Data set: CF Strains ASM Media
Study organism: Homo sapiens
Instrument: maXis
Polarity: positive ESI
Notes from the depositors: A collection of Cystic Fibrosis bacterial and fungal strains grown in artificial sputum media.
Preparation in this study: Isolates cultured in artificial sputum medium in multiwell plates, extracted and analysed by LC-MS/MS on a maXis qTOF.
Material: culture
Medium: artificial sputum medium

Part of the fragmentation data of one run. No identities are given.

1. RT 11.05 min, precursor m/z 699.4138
121.104;14
124.106;14
151.153;12
158.964;11
261.160;13
269.265;11
274.882;11
310.324;11
311.295;14
313.205;10
341.191;10
450.842;13
489.325;12
492.232;12
514.949;12
543.435;11
545.365;10
570.003;11
577.484;11
678.427;12
683.006;11
699.414;100

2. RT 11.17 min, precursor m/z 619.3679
104.002;16
111.114;16
200.857;13
219.218;19
309.879;13
312.084;14
314.864;12
326.213;12
329.207;13
475.997;14
497.024;13
509.541;13
520.580;21
540.013;18
573.347;15
576.245;14
607.406;16
616.523;15
616.571;15
616.603;14
617.597;16
619.367;100

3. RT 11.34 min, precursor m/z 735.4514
87.098;9
107.088;18
160.033;17
164.154;15
172.076;14
178.014;9
192.911;10
206.900;9
272.944;10
337.201;9
397.210;9
429.404;9
489.009;17
491.733;15
502.900;10
532.357;11
560.810;9
577.966;12
615.497;9
648.025;10
690.361;9
735.450;100

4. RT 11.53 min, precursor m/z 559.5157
88.047;17
162.056;18
167.070;19
184.906;13
208.889;16
216.929;14
222.975;15
253.136;13
269.004;14
272.983;12
296.861;12
322.990;15
325.316;13
333.204;19
384.769;16
469.328;16
504.997;13
515.311;27
516.348;14
517.310;15
557.484;13
559.514;100

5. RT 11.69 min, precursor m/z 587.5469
88.051;12
95.085;14
151.062;13
161.018;13
162.049;12
163.035;13
176.987;13
251.192;12
259.937;14
283.052;13
285.761;17
299.126;14
302.803;13
342.235;17
386.769;16
418.250;15
419.213;13
474.313;54
475.313;14
512.192;14
515.508;12
587.545;100

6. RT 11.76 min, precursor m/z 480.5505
80.958;12
102.089;15
120.001;14
122.994;18
158.962;12
176.041;11
178.043;14
187.029;13
198.862;11
200.204;12
215.219;14
225.007;12
226.246;14
228.232;13
242.231;21
254.273;11
254.317;16
282.287;14
284.298;26
410.335;13
419.204;11
480.549;100

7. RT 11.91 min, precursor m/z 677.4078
158.073;9
176.062;10
208.883;9
230.146;10
249.060;9
257.908;8
281.052;11
312.776;11
364.286;10
383.012;8
396.326;10
423.039;8
491.415;18
495.258;12
496.265;9
549.297;10
619.383;10
629.860;12
631.397;17
633.402;10
675.659;14
677.404;100

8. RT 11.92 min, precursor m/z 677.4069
117.088;12
132.989;14
161.942;12
203.071;16
216.921;13
247.209;13
296.775;14
314.215;13
335.203;15
336.992;13
357.094;12
404.964;13
414.888;15
419.089;14
419.297;14
468.979;22
535.534;13
567.309;16
620.353;13
660.465;15
675.761;13
677.410;100

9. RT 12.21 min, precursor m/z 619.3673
176.065;11
193.091;13
208.889;10
229.960;14
238.152;15
243.291;14
284.301;13
287.009;11
291.937;25
308.935;16
371.964;11
384.653;11
389.263;10
399.177;9
443.389;9
493.767;12
508.133;12
559.361;13
617.269;13
617.377;16
617.580;12
619.367;100

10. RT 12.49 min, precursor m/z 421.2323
114.088;54
133.974;69
151.091;49
152.144;36
171.143;100
172.166;99
200.201;49
214.258;49
216.908;52
221.061;39
228.231;84
242.243;36
245.151;40
251.986;31
256.266;65
266.120;37
284.294;32
293.184;56
298.301;32
301.202;42
321.141;78
419.255;47

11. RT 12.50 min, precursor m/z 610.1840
120.006;14
149.041;36
167.056;24
221.086;27
225.041;33
239.099;32
240.095;32
266.996;59
281.051;41
285.013;40
299.061;55
301.069;17
326.969;14
355.070;100
356.070;68
357.066;85
400.986;14
415.039;35
416.034;22
417.034;19
418.992;26
577.130;15

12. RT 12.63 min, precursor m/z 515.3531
80.949;10
101.071;12
174.937;11
178.901;10
194.011;12
222.975;14
256.261;21
257.267;13
259.113;10
283.256;11
284.272;12
284.800;10
316.874;12
336.797;10
381.792;12
386.979;9
447.345;9
469.345;11
477.211;11
512.515;13
513.352;12
515.349;100

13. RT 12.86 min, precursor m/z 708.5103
251.044;11
258.826;11
288.945;13
303.938;12
304.982;10
354.871;11
420.871;10
494.854;11
495.270;53
496.270;20
551.329;100
552.330;58
553.329;17
607.391;80
608.394;58
609.397;14
662.481;13
663.456;77
664.461;56
665.461;13
687.460;14
708.506;14

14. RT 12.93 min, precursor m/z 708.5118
203.182;6
252.915;5
284.100;6
433.785;5
439.202;15
495.199;7
495.266;72
496.269;31
496.357;5
497.267;11
497.356;6
551.328;83
552.330;39
553.334;10
607.388;90
608.396;44
609.401;9
663.452;100
664.456;47
665.455;14
669.449;8
687.469;7

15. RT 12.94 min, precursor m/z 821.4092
117.088;11
156.955;10
157.142;9
158.150;11
158.189;14
158.964;13
159.092;10
216.923;11
217.049;9
219.018;11
232.896;9
394.749;16
458.790;11
530.175;10
657.599;11
685.434;100
686.441;61
687.445;9
753.465;9
754.660;10
771.496;9
797.541;9

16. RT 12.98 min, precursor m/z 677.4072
134.996;3
200.956;3
216.928;3
225.894;3
282.277;3
327.026;3
439.203;14
495.268;64
495.380;3
496.270;12
551.328;100
551.425;3
552.330;26
553.042;4
553.790;3
567.813;4
592.949;4
607.393;74
608.393;22
663.452;30
664.462;10
677.412;21

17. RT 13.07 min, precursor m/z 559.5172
82.943;55
129.991;38
135.000;59
164.929;39
213.081;64
226.953;70
242.290;52
261.857;68
270.974;65
284.811;50
293.082;40
328.169;47
399.249;65
415.667;39
457.265;81
458.268;41
460.883;41
515.320;61
522.491;46
557.388;39
557.501;51
559.517;100

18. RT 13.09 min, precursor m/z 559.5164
87.042;26
90.977;23
107.962;25
119.013;24
161.021;23
163.113;23
177.050;24
204.980;26
208.890;27
216.917;24
218.920;41
224.944;20
288.955;22
302.975;31
311.249;21
330.843;21
358.990;20
428.296;19
470.315;27
556.576;23
557.516;39
559.515;100

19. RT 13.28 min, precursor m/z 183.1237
98.961;25
114.954;5
116.974;100
116.994;7
126.966;21
127.964;10
148.963;11
154.127;6

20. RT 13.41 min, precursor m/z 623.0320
120.077;30
127.001;22
149.952;24
190.034;22
192.224;21
246.984;24
248.897;23
289.984;21
351.750;22
371.971;21
375.946;23
393.975;25
450.875;24
455.990;25
475.519;21
476.004;61
477.997;22
540.006;100
556.097;22
558.017;56
616.463;22
623.030;52

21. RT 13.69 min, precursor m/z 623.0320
131.002;15
198.013;13
224.959;12
288.923;13
311.206;12
312.906;13
355.987;15
393.975;39
399.371;12
411.983;13
419.395;12
475.989;27
477.990;44
502.734;11
510.789;12
538.819;15
540.006;60
540.104;13
541.002;17
546.748;13
558.021;26
623.031;100
